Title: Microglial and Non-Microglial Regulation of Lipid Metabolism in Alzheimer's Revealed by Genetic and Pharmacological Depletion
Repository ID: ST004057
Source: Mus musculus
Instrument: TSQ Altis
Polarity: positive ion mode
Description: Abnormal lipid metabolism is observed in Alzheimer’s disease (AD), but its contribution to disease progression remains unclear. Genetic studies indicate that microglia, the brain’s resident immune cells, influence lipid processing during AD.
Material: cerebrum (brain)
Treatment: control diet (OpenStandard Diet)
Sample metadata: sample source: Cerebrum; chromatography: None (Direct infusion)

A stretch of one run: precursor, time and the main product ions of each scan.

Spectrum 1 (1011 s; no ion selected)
432.009;51 433.343;32 458.279;23 486.230;100 487.518;31 488.343;44
508.443;30 510.083;18 514.561;9 516.583;7 531.386;23 532.148;83
533.269;30 560.466;12

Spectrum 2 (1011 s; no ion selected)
432.177;100 435.085;35 458.221;34 473.281;54 474.419;53 485.550;28
486.322;62 488.284;43 508.408;39 509.188;21 514.419;20 537.501;17
539.251;39 542.592;28

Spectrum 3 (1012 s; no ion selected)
432.321;67 460.334;40 470.254;49 472.291;43 486.244;23 487.418;33
488.324;37 504.918;55 508.175;56 509.214;62 510.424;100 521.334;28
532.225;77 533.000;28

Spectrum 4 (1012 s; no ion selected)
404.333;30 426.836;100 460.279;50 486.203;51 504.167;51 505.001;68
507.098;33 508.313;78 509.001;61 514.384;36 532.386;93 548.424;43
587.252;58 596.583;68

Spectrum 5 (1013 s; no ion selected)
432.500;18 433.334;43 459.417;19 460.244;61 472.001;33 486.303;73
488.102;31 507.989;33 510.501;19 515.539;37 531.353;100 532.313;45
533.311;28 536.167;34

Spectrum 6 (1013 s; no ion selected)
409.646;100 432.459;19 453.834;22 460.333;10 470.117;14 472.261;43
486.458;27 487.711;17 489.251;20 508.287;56 514.417;15 532.285;14
533.335;22 545.752;28

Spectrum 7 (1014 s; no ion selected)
406.500;46 431.334;37 432.237;36 460.398;31 476.001;68 486.265;100
487.333;30 488.569;40 508.165;71 512.002;40 514.111;42 532.194;42
533.232;50 536.286;74

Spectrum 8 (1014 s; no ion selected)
406.334;46 408.750;50 425.751;35 432.200;65 472.501;29 486.248;100
487.249;34 497.501;97 504.585;32 531.334;37 532.413;43 533.199;48
537.336;32 541.167;35

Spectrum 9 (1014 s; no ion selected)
432.337;65 460.403;45 462.288;99 470.333;48 476.417;43 486.061;100
488.252;48 491.502;47 524.250;35 530.088;40 533.083;36 534.000;86
536.375;43 578.975;66

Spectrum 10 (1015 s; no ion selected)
432.215;100 460.471;60 461.461;47 462.250;33 467.917;35 472.452;38
473.252;35 487.504;56 488.084;28 508.357;67 532.388;24 533.401;53
535.432;64 536.501;40

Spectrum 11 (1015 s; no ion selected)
413.918;33 431.251;20 432.142;39 433.168;54 460.503;41 464.156;27
486.247;100 488.464;27 508.207;32 509.431;20 532.139;46 545.584;24
562.335;35 586.421;25

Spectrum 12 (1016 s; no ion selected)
406.358;31 407.252;24 432.213;34 433.584;23 436.750;13 486.414;21
487.347;52 497.333;21 508.180;60 510.420;25 532.337;100 533.148;37
562.584;24 570.167;65
